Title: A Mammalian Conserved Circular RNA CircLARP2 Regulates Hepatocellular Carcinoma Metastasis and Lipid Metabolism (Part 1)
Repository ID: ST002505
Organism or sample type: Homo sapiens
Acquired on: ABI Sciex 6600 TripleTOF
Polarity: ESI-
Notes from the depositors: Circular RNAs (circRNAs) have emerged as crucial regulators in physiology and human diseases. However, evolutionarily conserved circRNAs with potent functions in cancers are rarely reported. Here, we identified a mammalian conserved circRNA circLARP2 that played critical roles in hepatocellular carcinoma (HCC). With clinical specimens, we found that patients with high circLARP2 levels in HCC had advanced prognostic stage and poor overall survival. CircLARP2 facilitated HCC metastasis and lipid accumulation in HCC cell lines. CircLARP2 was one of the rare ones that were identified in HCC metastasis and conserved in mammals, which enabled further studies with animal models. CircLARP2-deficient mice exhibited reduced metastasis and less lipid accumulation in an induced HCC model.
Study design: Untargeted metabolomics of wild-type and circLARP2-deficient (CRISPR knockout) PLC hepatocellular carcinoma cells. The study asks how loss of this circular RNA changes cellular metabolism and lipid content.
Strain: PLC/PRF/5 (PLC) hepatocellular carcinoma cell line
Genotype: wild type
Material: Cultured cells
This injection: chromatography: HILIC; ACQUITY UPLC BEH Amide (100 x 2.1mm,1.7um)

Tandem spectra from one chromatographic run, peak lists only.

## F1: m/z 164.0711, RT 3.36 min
(92.0456,100)

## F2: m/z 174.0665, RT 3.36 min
(131.0367,67) | (157.0341,67) | (157.0518,67) | (158.0483,100)

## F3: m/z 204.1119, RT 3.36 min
(130.0638,50) | (142.0636,100) | (158.0642,100)

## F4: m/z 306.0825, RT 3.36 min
(72.9421,7) | (74.0238,7) | (108.0480,7) | (120.9772,100) | (124.0081,7) | (244.0595,7) | (262.0799,20) | (288.0594,13) | (288.0761,20)

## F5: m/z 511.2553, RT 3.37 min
(73.0418,4) | (96.0090,13) | (113.0322,4) | (114.0248,13) | (131.0448,8) | (179.0307,8) | (179.0439,4) | (209.1874,4) | (283.2433,100) | (295.2342,4) | (311.1285,4) | (352.0242,4) | (352.0585,4) | (380.2610,4) | (398.2603,13) | (467.2297,13)

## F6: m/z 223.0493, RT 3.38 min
(146.8717,33) | (147.0421,100) | (164.0629,33)

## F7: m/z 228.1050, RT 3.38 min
(42.9997,50) | (56.9770,25) | (57.9784,50) | (114.0354,100) | (184.1030,25) | (184.1145,50)

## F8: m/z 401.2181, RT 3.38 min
(74.0238,50) | (98.0214,25) | (116.0519,50) | (116.0685,100) | (142.0603,50) | (159.0941,25) | (203.0649,25) | (228.1643,25) | (313.0898,50)

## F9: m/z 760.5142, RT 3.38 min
(152.9966,2) | (255.2306,6) | (281.2557,4) | (389.2102,4) | (391.2198,13) | (392.2265,2) | (409.2347,6) | (409.2461,2) | (417.2411,5) | (419.2497,5) | (437.2715,2) | (645.4354,23) | (646.4603,5) | (673.4743,76) | (674.4702,6) | (732.4735,25) | (758.1357,4) | (760.5208,100)

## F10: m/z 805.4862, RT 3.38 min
(153.0018,4) | (255.2306,4) | (391.2170,11) | (645.4496,9) | (673.4269,6) | (673.4816,37) | (674.4410,6) | (674.4738,6) | (732.5001,9) | (760.4472,4) | (760.5053,90) | (761.4860,9) | (761.5519,6) | (805.4769,100)

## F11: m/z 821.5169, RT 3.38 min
(391.2225,5) | (720.4680,5) | (734.4752,5) | (760.5208,3) | (805.4570,3) | (805.4929,7) | (805.5089,10) | (807.5001,100) | (808.4946,7)

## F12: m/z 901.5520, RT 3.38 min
(281.2416,10) | (419.2641,10) | (710.4405,10) | (734.4790,10) | (734.5132,10) | (805.4809,20) | (807.4162,10) | (807.4921,85) | (808.5266,20) | (821.4471,20) | (821.5155,100) | (821.5638,20) | (822.4985,10) | (822.5267,20) | (865.4094,10) | (865.4673,20) | (866.4597,10) | (898.7183,20)

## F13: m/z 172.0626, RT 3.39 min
(157.0448,100)

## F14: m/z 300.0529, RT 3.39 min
(58.0287,33) | (70.9482,33) | (78.9572,33) | (87.9747,100) | (92.9240,33) | (94.9190,33) | (110.0628,67) | (154.0429,33) | (213.0502,33)

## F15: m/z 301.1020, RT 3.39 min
(87.9720,50) | (92.9308,100) | (94.9258,100) | (114.0384,50) | (154.0272,50) | (154.0446,50) | (172.0388,50)

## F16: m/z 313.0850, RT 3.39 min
(74.0238,67) | (88.0419,100) | (102.0532,67) | (116.0549,33) | (120.9741,33) | (122.0584,33) | (129.1042,33) | (146.0453,67) | (159.0887,33) | (215.0917,33) | (231.1134,33) | (241.1248,33) | (242.1251,67) | (251.1124,33) | (254.0982,33) | (258.9028,33) | (275.1016,100) | (285.1170,67)

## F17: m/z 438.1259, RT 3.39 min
(87.9720,100) | (89.9680,50) | (140.9704,50) | (142.9711,50) | (144.9690,50) | (252.1064,50) | (269.1308,50) | (313.1096,50)

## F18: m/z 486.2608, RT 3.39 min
(144.8692,100) | (246.9680,100) | (323.1442,100) | (352.9899,100) | (486.2538,100)

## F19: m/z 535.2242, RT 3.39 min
(179.0327,50) | (356.9690,50) | (388.1049,50) | (469.2184,100)

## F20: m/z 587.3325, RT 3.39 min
(276.7518,100) | (469.2306,100) | (508.3402,100)

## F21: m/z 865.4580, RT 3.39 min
(92.9322,25) | (255.2306,25) | (391.2198,50) | (419.2440,25) | (627.2206,25) | (629.2245,25) | (673.4451,25) | (673.4816,100) | (734.4142,25) | (778.5248,25) | (807.4881,75) | (807.5280,25) | (847.4767,25) | (865.4590,99)

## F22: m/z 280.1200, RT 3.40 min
(88.0418,100) | (102.0560,60) | (107.0426,20) | (110.0214,40) | (116.0534,40) | (116.0700,40) | (119.0438,20) | (128.0700,40) | (142.0619,20) | (146.0486,80) | (146.8529,20) | (146.8683,40) | (159.0869,20)

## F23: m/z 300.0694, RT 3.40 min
(41.0010,33) | (87.9746,67) | (92.9348,67) | (110.0612,33) | (144.0416,33) | (213.0563,100)

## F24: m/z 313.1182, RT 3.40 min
(58.0340,33) | (78.9547,33) | (88.0379,67) | (102.0532,33) | (103.0606,33) | (122.0614,33) | (129.1025,33) | (134.0667,67) | (146.0469,67) | (174.0535,33) | (203.0889,33) | (231.1133,67) | (241.1334,67) | (254.0959,67) | (258.9117,67) | (269.1191,100) | (269.1376,100) | (275.0945,67)

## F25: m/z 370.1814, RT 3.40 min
(111.0556,100) | (177.0359,50) | (213.0994,50) | (241.0679,50) | (292.1951,100)

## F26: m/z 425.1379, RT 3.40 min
(74.0298,20) | (87.9786,20) | (137.0738,60) | (145.0958,20) | (155.0857,40) | (156.0654,40) | (177.0359,40) | (192.0320,20) | (192.0690,40) | (193.9782,20) | (211.1184,40) | (211.1266,20) | (229.1203,20) | (229.1331,100) | (248.9748,20) | (255.1093,80) | (255.1250,40) | (388.8830,40)

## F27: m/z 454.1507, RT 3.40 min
(144.0753,33) | (144.8657,33) | (146.8615,33) | (192.0670,33) | (198.0879,67) | (204.0632,33) | (215.1163,33) | (229.1373,67) | (255.1048,33) | (255.1183,33) | (410.1333,33) | (418.1771,100) | (425.3248,33)

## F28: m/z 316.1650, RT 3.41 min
(128.0780,50) | (130.0702,50) | (144.0450,100) | (184.0629,50) | (187.1122,50)

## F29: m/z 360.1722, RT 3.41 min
(72.9925,50) | (92.9294,100) | (94.9244,100) | (144.0399,50) | (151.0405,50) | (157.0782,50) | (158.0553,50) | (169.1299,50)

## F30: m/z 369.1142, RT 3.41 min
(128.0366,100) | (177.0322,100) | (210.0540,50) | (282.0456,100)

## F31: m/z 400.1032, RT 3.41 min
(92.9253,50) | (150.0268,100) | (151.0371,50) | (240.0785,50) | (253.0889,50) | (297.0671,50) | (312.1331,100) | (314.0924,50) | (354.0334,50)

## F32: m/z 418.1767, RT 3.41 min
(92.9253,100) | (94.9203,100) | (144.0753,100) | (150.0303,100) | (162.0210,100) | (284.0810,100) | (297.0840,100)

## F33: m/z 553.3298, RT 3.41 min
(72.9409,33) | (87.9693,33) | (123.9502,33) | (125.9433,67) | (140.9770,67) | (142.9727,67) | (195.9677,33) | (197.9673,33) | (248.9748,67) | (250.9742,33) | (301.9696,33) | (303.9776,33) | (305.9750,33) | (354.9884,100) | (355.9766,33) | (356.9794,67) | (357.9544,33) | (385.4739,33)

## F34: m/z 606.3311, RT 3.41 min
(87.9746,67) | (94.9258,33) | (108.9218,33) | (140.9670,33) | (142.9677,67) | (144.9689,33) | (148.8537,33) | (195.9755,100) | (210.8388,33) | (266.7823,33) | (268.7896,33) | (284.7706,33) | (323.0228,33) | (326.7408,33) | (357.9810,33) | (382.4617,33) | (383.1105,33) | (408.9702,67)

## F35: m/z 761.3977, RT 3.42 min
(78.9584,4) | (153.0000,9) | (255.2305,7) | (255.2440,4) | (281.2485,7) | (283.2646,4) | (391.2196,11) | (391.2474,4) | (392.2319,7) | (409.2345,7) | (410.2329,4) | (418.2317,4) | (418.2576,4) | (420.2514,4) | (672.3550,4) | (673.4704,12) | (674.4882,100) | (761.3926,49)

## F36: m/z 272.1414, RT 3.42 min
(91.0588,100) | (94.9230,33) | (158.0536,33)

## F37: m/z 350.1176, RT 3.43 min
(42.0012,60) | (80.9650,20) | (91.0481,40) | (91.0588,40) | (117.0333,20) | (120.9818,20) | (137.0754,40) | (158.0500,20) | (173.0798,20) | (229.1331,100) | (237.1180,20) | (288.0594,20) | (288.1071,20)

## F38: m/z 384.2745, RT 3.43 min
(89.9666,50) | (131.0384,50) | (137.0738,50) | (140.9754,50) | (141.0188,100) | (142.9660,50) | (198.9591,50) | (229.1288,50) | (278.2826,50) | (322.2733,50) | (340.1725,50)

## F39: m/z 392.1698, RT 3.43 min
(46.9952,100) | (392.1680,100)

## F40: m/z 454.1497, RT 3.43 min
(144.8624,50) | (146.8615,50) | (198.0820,50) | (243.1187,50) | (418.1513,50) | (418.1772,100)

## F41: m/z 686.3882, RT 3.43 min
(270.8022,33) | (418.1656,33) | (436.6693,33) | (656.3510,33) | (656.3726,33) | (686.3821,100)

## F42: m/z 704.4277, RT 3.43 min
(262.7902,100) | (330.6921,50) | (528.5432,50) | (617.3778,50) | (686.3158,50) | (686.3784,50) | (704.4382,50)

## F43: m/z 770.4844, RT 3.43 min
(623.3379,11) | (642.3403,11) | (686.3894,11) | (704.4307,11) | (770.4769,100)

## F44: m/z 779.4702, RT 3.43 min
(148.8622,50) | (494.3336,50) | (617.3743,50) | (704.3972,50) | (704.4419,50) | (770.4379,50) | (770.4886,100)

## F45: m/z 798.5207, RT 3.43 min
(94.9176,33) | (384.2501,33) | (592.5029,33) | (704.3524,33) | (711.4519,33) | (711.4969,67) | (779.4227,100) | (779.4579,100) | (779.4854,33)

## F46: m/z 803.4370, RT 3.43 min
(759.3702,25) | (798.4892,50) | (798.5210,75) | (798.5686,25) | (803.4323,100)

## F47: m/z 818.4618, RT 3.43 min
(498.9681,20) | (534.9913,20) | (752.3702,20) | (782.4816,40) | (798.5090,40) | (798.5726,20) | (803.4243,40) | (803.4601,20) | (804.4442,20) | (818.4573,100)

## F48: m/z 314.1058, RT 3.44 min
(224.0818,100) | (227.0680,100)

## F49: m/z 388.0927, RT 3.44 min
(154.0985,50) | (229.1265,100) | (272.1424,100) | (308.1464,50)

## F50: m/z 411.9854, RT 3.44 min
(142.9793,50) | (146.8647,50) | (146.9686,50) | (164.0753,50) | (195.9754,100) | (197.9711,50) | (255.0822,50) | (256.0818,50) | (376.1264,50)

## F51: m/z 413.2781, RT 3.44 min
(73.0357,16) | (130.0830,63) | (135.0315,16) | (143.1138,16) | (144.8656,16) | (144.9705,16) | (186.1159,16) | (187.1044,16) | (199.1908,31) | (208.1338,16) | (212.0748,16) | (225.1559,16) | (225.1643,16) | (243.1623,16) | (255.0866,100) | (312.2645,31) | (369.2878,31) | (413.2720,78)

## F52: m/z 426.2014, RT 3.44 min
(70.9422,25) | (72.9397,25) | (123.9501,25) | (130.0910,50) | (142.9709,25) | (180.0605,25) | (193.9761,25) | (195.9754,100) | (248.9768,25) | (255.0889,75) | (269.0682,25) | (301.9767,25) | (413.2548,25) | (413.2748,25)

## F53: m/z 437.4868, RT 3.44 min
(140.9753,50) | (142.9743,100) | (195.9715,100) | (197.9731,50) | (248.9813,50) | (323.1261,50)

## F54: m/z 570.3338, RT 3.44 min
(140.9769,33) | (193.9800,67) | (195.9754,33) | (197.9691,100) | (248.9724,33) | (260.7756,33) | (262.7671,33) | (295.2388,33) | (303.9749,33) | (411.9847,67) | (501.1672,33)

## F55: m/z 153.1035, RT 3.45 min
(94.9271,100) | (120.8952,100)

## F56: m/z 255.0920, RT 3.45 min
(42.9996,100) | (198.9609,100)

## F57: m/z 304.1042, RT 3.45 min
(92.0280,4) | (108.0231,6) | (135.0315,100) | (136.0326,9) | (267.0759,6) | (268.0780,14)

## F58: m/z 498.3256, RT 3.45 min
(70.9434,25) | (72.9409,25) | (87.9719,50) | (87.9811,25) | (89.9706,50) | (123.9485,50) | (135.0299,100) | (136.0310,25) | (140.9702,50) | (142.9743,50) | (193.9722,50) | (268.0780,50) | (301.9864,50) | (303.9773,75) | (354.9802,50) | (356.9792,50) | (462.9899,50) | (498.3213,75)

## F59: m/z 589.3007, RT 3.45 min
(193.9780,50) | (195.9774,100) | (356.9792,50) | (487.1087,50) | (498.3245,100) | (498.3464,50)

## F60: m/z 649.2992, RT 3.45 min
(606.0756,25) | (613.3965,25) | (619.2850,100) | (619.3164,50) | (631.2733,50)
